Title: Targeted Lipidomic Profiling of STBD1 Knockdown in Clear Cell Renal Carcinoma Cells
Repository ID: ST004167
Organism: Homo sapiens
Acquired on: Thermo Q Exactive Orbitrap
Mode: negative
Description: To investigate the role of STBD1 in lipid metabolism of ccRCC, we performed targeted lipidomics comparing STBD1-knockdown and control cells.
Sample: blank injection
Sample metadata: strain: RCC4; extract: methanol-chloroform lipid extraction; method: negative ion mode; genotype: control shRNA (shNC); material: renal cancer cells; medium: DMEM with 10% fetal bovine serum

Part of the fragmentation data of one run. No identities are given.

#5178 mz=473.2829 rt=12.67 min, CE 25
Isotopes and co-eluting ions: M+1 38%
82.6037; 3 | 97.4784; 4 | 97.8819; 3 | 322.2703; 3 | 473.2825; 100

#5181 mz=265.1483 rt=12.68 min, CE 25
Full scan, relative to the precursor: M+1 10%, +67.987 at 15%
96.9587; 7 | 120.0760; 6 | 219.8460; 9 | 265.1479; 100

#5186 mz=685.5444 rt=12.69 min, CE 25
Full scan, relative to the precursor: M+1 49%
229.8573; 52 | 255.2346; 100 | 283.2653; 90 | 429.7325; 38 | 614.7480; 49

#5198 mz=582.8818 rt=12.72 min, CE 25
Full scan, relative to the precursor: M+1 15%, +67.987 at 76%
174.9562; 100 | 239.1200; 39 | 242.9431; 60 | 253.1730; 33 | 312.3777; 46 | 522.8346; 34

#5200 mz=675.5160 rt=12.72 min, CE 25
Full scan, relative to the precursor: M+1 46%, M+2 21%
97.4775; 100 | 197.8585; 73 | 290.2925; 68 | 302.4590; 71 | 367.2810; 66 | 370.5190; 66

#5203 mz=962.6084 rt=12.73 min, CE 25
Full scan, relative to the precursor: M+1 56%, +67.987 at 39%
112.9837; 29 | 136.9895; 23 | 148.9053; 25 | 155.9565; 26 | 281.2505; 24 | 432.6695; 29 | 503.3461; 33 | 511.5334; 28 | 650.7110; 25 | 749.7193; 26 | 758.5981; 29 | 894.6132; 100 | 962.6113; 39

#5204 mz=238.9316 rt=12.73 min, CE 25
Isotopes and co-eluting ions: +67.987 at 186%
102.9555; 100 | 112.9837; 13 | 195.1387; 20

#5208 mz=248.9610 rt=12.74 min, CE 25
112.9843; 100

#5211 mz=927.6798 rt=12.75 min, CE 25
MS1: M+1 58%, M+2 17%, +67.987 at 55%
112.9843; 100 | 230.0584; 6 | 282.1512; 5 | 459.9944; 4 | 561.6251; 5 | 627.0829; 5 | 646.3206; 5 | 799.6693; 8

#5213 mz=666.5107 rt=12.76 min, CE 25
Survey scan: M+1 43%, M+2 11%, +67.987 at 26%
78.9569; 22 | 152.9952; 45 | 241.2169; 100 | 276.1677; 19 | 287.6923; 13 | 288.2917; 22 | 377.2119; 35 | 398.8840; 13 | 666.5078; 20

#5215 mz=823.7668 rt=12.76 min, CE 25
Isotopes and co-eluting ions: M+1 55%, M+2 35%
122.1077; 37 | 140.0856; 37 | 206.1047; 38 | 310.0706; 38 | 522.0081; 48 | 580.7804; 100 | 596.2173; 42

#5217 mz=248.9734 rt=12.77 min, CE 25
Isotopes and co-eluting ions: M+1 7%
112.9844; 2 | 248.9731; 100

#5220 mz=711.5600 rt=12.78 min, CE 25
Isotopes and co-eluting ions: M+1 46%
76.9515; 79 | 112.9854; 87 | 139.0308; 99 | 157.9750; 92 | 193.8849; 79 | 609.7806; 100

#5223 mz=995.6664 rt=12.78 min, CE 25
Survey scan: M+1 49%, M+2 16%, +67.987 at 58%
102.9389; 5 | 112.9843; 100 | 180.9722; 8 | 737.7806; 5 | 799.6691; 13

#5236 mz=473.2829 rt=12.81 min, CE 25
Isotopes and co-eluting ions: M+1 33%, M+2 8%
121.8608; 6 | 200.8360; 6 | 222.9803; 7 | 230.1241; 6 | 246.1706; 6 | 473.2831; 100

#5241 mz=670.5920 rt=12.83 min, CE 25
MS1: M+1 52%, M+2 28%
186.1116; 100 | 207.8500; 91 | 285.3306; 97 | 296.8476; 95

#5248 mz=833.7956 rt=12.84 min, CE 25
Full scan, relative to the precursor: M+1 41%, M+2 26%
94.0611; 80 | 161.8566; 62 | 281.2453; 77 | 282.2529; 85 | 311.2797; 59 | 373.0751; 59 | 540.7253; 76 | 580.7248; 100 | 580.8154; 94 | 824.1799; 67

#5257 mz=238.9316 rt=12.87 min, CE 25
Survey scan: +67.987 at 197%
102.9556; 100 | 112.9845; 7 | 195.1383; 7 | 206.8997; 10

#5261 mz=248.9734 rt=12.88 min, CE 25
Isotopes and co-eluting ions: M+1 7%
112.9844; 2 | 248.9732; 100

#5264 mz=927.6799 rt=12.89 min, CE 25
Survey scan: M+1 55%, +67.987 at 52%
109.9627; 3 | 112.9844; 100 | 118.1363; 3 | 144.1290; 3 | 189.9859; 3 | 223.2499; 3 | 261.2407; 3 | 270.3117; 3 | 519.8288; 3 | 525.8945; 3 | 627.7340; 4 | 799.6703; 8

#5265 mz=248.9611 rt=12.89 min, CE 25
112.9844; 100

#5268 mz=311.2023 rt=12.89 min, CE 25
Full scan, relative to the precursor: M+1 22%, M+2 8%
97.9791; 5 | 121.1293; 5 | 146.9599; 10 | 149.0961; 18 | 174.9553; 100 | 178.0606; 5 | 311.1993; 82

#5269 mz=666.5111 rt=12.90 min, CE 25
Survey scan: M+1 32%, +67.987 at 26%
152.9950; 48 | 241.2177; 100 | 288.2926; 64 | 377.2104; 20 | 395.2205; 22 | 581.2495; 15 | 666.5097; 17

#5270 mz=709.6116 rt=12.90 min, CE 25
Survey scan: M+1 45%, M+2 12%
112.0437; 27 | 380.0834; 29 | 580.7863; 100 | 585.4039; 25 | 629.0632; 30

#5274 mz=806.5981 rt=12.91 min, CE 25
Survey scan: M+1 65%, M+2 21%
100.9323; 35 | 115.9195; 100 | 116.9274; 2 | 158.9746; 82 | 273.0477; 2 | 296.0481; 2 | 297.8012; 3 | 314.8152; 2 | 324.9598; 3 | 693.2528; 3 | 771.3409; 2

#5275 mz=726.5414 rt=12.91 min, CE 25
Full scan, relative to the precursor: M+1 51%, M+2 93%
77.2005; 1 | 78.9174; 100 | 86.5260; 1 | 97.4784; 7 | 121.4271; 1 | 184.5860; 1 | 269.8051; 2 | 404.1316; 1

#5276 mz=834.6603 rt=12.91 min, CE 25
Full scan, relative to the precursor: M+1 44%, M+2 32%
146.1539; 67 | 170.1566; 60 | 190.9661; 58 | 220.0665; 60 | 227.9835; 62 | 337.7485; 72 | 425.4048; 62 | 495.2121; 62 | 500.0684; 66 | 549.3328; 68 | 629.1096; 66 | 773.8188; 76 | 798.6819; 74 | 834.6668; 100

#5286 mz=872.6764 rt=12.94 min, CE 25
78.9569; 18 | 121.0488; 9 | 152.9952; 43 | 281.2488; 35 | 367.3580; 100 | 417.2406; 20 | 503.3502; 38 | 521.3647; 23 | 560.0980; 9 | 785.6052; 52

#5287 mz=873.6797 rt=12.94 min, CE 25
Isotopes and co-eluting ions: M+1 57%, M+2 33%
112.9847; 28 | 152.9949; 71 | 253.0432; 34 | 281.2485; 50 | 367.3603; 64 | 368.3621; 64 | 411.2860; 27 | 414.4277; 27 | 504.3559; 32 | 578.3009; 34 | 786.6082; 100

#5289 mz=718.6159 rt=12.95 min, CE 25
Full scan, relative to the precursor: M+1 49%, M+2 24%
150.1371; 40 | 174.9555; 49 | 242.9433; 95 | 260.3248; 33 | 310.9299; 44 | 378.9178; 44 | 555.2303; 36 | 672.6108; 100

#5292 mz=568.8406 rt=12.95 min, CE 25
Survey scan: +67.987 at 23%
78.3157; 95 | 86.6240; 100 | 302.3414; 97

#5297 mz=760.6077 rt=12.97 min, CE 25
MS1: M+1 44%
112.9843; 100 | 236.1078; 2 | 301.0594; 2 | 376.4474; 2 | 683.9142; 2 | 714.6613; 3

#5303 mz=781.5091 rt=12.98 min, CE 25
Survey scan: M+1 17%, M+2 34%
100.9314; 33 | 103.9181; 58 | 115.9194; 100 | 116.9189; 25 | 158.9746; 68 | 159.9754; 20 | 172.1521; 17 | 431.8531; 19 | 469.2794; 23 | 529.5602; 19 | 580.8054; 43 | 580.8896; 31 | 689.4912; 21 | 735.4975; 18 | 781.5046; 52

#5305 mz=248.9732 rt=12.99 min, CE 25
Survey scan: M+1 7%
112.9844; 3 | 248.9731; 100

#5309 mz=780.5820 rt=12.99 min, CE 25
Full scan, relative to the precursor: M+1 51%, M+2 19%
97.4772; 15 | 100.9322; 36 | 115.9194; 100 | 158.9746; 95 | 168.6337; 4 | 174.3783; 3

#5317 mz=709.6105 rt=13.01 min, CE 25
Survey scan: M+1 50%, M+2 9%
315.2393; 89 | 325.3838; 100 | 406.4562; 96 | 473.7692; 98

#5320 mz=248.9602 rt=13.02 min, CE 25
112.9843; 100

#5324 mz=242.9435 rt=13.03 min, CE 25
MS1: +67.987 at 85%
82.8961; 1 | 146.9603; 33 | 147.0123; 2 | 174.9554; 100 | 225.1491; 4 | 230.9874; 2

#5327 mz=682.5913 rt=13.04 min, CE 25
95.4490; 43 | 97.4747; 91 | 97.4816; 100 | 385.6021; 42 | 413.6697; 38 | 417.3728; 40

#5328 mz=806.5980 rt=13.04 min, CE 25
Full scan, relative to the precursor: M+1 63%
75.0050; 8 | 100.9322; 34 | 115.9194; 100 | 158.9745; 90 | 546.9858; 8 | 650.7831; 8 | 660.0359; 7 | 673.0137; 10

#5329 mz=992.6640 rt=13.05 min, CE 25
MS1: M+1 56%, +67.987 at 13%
112.9844; 100 | 180.9720; 7 | 832.6572; 1

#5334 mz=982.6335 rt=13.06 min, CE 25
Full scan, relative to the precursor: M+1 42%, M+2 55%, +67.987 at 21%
102.9555; 100 | 112.9845; 9 | 170.9440; 11 | 190.0081; 4 | 286.2578; 3 | 355.1519; 3 | 389.2635; 3 | 399.2264; 3 | 473.4132; 4 | 537.7372; 3

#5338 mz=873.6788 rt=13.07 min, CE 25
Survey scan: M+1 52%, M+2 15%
112.9838; 85 | 152.9949; 100 | 170.9653; 57 | 367.3601; 93 | 786.6067; 74

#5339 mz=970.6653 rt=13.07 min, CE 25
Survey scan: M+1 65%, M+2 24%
99.9244; 2 | 100.9323; 36 | 115.9195; 100 | 116.9273; 2 | 158.9747; 88 | 160.8927; 1

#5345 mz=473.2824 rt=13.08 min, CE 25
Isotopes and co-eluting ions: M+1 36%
78.3351; 6 | 80.1512; 6 | 97.4766; 7 | 116.3637; 5 | 121.7382; 5 | 223.5470; 5 | 473.2825; 100

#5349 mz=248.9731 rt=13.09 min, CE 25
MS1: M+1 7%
112.9844; 3 | 248.9732; 100

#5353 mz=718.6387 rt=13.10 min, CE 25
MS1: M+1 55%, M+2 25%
147.0173; 20 | 164.9848; 20 | 174.9553; 53 | 230.0883; 27 | 242.9437; 70 | 315.7420; 23 | 551.7220; 25 | 584.2414; 24 | 672.6301; 100 | 682.6342; 88

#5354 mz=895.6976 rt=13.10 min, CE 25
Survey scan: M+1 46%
83.0233; 88 | 194.2387; 68 | 281.2490; 100 | 282.2546; 65 | 426.2784; 65 | 628.2145; 72

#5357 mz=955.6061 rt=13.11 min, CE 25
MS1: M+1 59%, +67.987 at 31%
100.0577; 93 | 123.9455; 89 | 164.1981; 85 | 234.8324; 100 | 241.2065; 83 | 319.1063; 81 | 577.9797; 99

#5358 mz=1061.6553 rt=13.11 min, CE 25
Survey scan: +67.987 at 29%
78.0528; 45 | 112.9845; 66 | 427.9331; 45 | 580.7333; 70 | 580.8121; 100 | 734.8884; 44 | 815.5816; 45 | 850.1463; 49

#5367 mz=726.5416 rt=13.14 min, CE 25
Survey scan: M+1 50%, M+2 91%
78.9175; 100 | 86.8901; 2 | 90.8780; 2 | 112.1306; 2 | 223.1481; 2 | 246.8052; 2 | 504.2326; 3

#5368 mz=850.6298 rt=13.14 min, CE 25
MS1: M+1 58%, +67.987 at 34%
119.9069; 7 | 126.0296; 7 | 180.0995; 8 | 185.8551; 7 | 196.8022; 8 | 303.2327; 100 | 358.0637; 8 | 367.3601; 34 | 514.6768; 8 | 522.1790; 9 | 564.4049; 13 | 636.6606; 8 | 850.6398; 13

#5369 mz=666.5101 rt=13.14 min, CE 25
79.0446; 14 | 101.0829; 14 | 152.9953; 39 | 241.2176; 100 | 265.9604; 14 | 272.3196; 17 | 288.2921; 33 | 377.2094; 42 | 395.2197; 36 | 454.7580; 14 | 580.8018; 29 | 580.8802; 28 | 620.6000; 37 | 666.5076; 30

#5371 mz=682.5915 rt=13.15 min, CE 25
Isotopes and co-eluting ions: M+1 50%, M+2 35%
88.5461; 31 | 97.4749; 100 | 97.4817; 70 | 102.4794; 30 | 108.9595; 31 | 122.9665; 29 | 221.6952; 33

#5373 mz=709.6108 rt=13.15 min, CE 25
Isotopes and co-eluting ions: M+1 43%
84.3929; 16 | 97.4783; 100 | 113.0083; 14 | 125.0422; 16 | 139.6542; 14 | 168.0767; 16 | 169.2799; 17 | 258.5582; 20

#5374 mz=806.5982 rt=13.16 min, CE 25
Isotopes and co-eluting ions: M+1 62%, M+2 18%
78.0416; 3 | 81.9193; 3 | 100.9322; 44 | 115.9195; 100 | 158.9746; 89 | 294.2218; 3 | 338.1951; 3 | 627.4940; 3

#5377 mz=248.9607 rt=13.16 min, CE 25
112.9844; 100

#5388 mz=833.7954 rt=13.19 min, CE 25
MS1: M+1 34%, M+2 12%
81.1028; 54 | 112.0327; 57 | 240.8266; 61 | 247.2842; 67 | 260.8840; 58 | 323.1350; 75 | 746.7596; 100 | 749.7386; 65

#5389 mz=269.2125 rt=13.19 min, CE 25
268.7371; 7 | 269.1545; 22 | 269.1815; 12 | 269.2120; 100

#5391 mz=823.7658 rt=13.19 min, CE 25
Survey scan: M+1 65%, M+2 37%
88.0631; 28 | 132.0786; 28 | 220.9537; 27 | 395.0205; 25 | 580.8065; 100 | 619.5751; 33 | 742.0676; 28

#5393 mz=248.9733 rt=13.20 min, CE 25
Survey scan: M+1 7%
112.9843; 2 | 248.9731; 100

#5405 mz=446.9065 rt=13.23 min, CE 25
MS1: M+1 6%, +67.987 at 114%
115.0839; 9 | 174.9554; 100 | 201.1394; 10 | 242.9432; 25 | 253.2694; 9 | 261.1389; 9 | 359.6711; 9

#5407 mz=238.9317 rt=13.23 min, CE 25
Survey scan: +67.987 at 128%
102.9555; 100 | 112.9840; 11 | 195.1390; 10 | 206.8993; 6

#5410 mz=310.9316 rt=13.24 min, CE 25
146.9603; 8 | 149.0961; 10 | 174.9554; 100

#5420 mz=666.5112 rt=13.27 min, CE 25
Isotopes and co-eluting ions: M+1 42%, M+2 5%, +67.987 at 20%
78.9572; 19 | 106.8670; 12 | 152.9948; 58 | 241.2171; 100 | 262.0954; 13 | 282.8742; 15 | 288.2933; 22 | 330.1996; 12 | 377.2090; 49 | 666.5112; 28

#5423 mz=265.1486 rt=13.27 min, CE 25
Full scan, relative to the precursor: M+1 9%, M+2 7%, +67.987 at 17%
84.8799; 9 | 96.9584; 9 | 219.8454; 18 | 220.8547; 8 | 265.1483; 100

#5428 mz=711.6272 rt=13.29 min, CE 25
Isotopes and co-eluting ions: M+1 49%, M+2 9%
106.1435; 76 | 134.8346; 77 | 277.9726; 83 | 366.3964; 88 | 393.4839; 100 | 438.2197; 83 | 465.5498; 84 | 506.5019; 89

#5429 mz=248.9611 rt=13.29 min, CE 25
112.9844; 100

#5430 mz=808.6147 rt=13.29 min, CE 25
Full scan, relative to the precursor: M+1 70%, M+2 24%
100.9323; 37 | 115.9195; 100 | 116.9274; 4 | 124.1334; 4 | 158.9747; 82 | 224.9233; 3 | 244.7655; 3 | 391.0539; 4

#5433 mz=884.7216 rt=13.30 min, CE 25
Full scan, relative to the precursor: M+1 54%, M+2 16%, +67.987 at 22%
89.0223; 25 | 101.0227; 30 | 113.0231; 16 | 119.0339; 16 | 156.0159; 8 | 206.8492; 7 | 276.8477; 8 | 676.6605; 100 | 838.7094; 55

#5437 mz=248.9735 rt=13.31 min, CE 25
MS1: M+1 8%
112.9844; 2 | 248.9731; 100

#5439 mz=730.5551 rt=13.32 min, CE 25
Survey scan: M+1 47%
78.9176; 10 | 80.9154; 100 | 108.8860; 2 | 129.8671; 2 | 364.4008; 2

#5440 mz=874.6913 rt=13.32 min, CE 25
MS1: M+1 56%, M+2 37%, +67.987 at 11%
79.0125; 16 | 90.9350; 17 | 91.7213; 16 | 97.4784; 100 | 230.6677; 19 | 280.6024; 17 | 324.0549; 17

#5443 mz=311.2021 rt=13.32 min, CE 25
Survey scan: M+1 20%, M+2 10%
146.9598; 8 | 149.0967; 21 | 174.9552; 93 | 216.9670; 5 | 311.1996; 100
